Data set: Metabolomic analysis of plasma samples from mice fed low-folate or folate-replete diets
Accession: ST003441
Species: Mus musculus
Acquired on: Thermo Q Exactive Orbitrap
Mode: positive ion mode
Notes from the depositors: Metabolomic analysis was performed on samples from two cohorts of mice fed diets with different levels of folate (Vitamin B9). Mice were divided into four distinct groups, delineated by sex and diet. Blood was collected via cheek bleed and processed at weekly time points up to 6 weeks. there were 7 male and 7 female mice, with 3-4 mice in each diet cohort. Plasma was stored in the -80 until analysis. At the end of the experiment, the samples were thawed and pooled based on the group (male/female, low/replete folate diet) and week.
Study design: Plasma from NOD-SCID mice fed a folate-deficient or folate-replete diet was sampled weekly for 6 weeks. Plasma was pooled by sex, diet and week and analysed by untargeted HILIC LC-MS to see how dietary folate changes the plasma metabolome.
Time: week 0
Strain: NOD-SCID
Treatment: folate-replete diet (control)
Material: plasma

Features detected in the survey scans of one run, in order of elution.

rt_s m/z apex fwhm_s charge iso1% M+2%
166 166.123 9.2e4 12 - - -
166 298.097 9.1e4 12 - - -
168 175.087 3.0e5 28 - - -
168 202.196 1.9e5 20 - - -
168 212.128 1.4e5 46 - - -
168 173.137 1.2e5 129 - - -
168 115.075 9.8e4 17 - - -
169 102.091 7.3e5 20 - - -
169 168.077 2.1e5 14 - - -
169 206.139 1.2e5 22 - - -
169 271.166 9.6e4 40 - - -
169 127.087 9.4e4 19 - - -
170 152.082 2.0e5 18 - - -
170 84.508 1.9e5 7 - - -
170 246.187 1.9e5 18 - - -
170 136.100 1.8e5 24 - - -
170 84.620 1.1e5 25 - - -
170 197.092 1.0e5 18 - - -
171 118.086 1.1e6 186 - - -
171 203.178 4.0e5 15 - - -
171 154.086 2.4e5 15 - - -
171 181.097 2.0e5 62 - - -
171 198.112 1.8e5 65 - - -
171 245.095 1.4e5 18 - - -
171 235.152 1.1e5 29 - - -
171 299.160 1.0e5 14 - - -
172 112.087 9.9e5 159 - - -
172 126.103 7.3e5 81 - - -
172 103.087 5.8e5 7 - - -
172 111.055 3.3e5 20 - - -
172 208.155 2.6e5 23 - - -
172 122.071 2.1e5 15 - - -
172 128.082 1.8e5 13 - - -
172 139.087 1.2e5 38 - - -
172 114.066 1.1e5 12 - - -
172 394.189 9.3e4 18 - - -
173 202.190 9.4e5 18 - - -
173 85.065 4.1e5 17 - - -
173 202.105 4.1e5 19 - - -
175 217.107 4.7e5 41 - - -
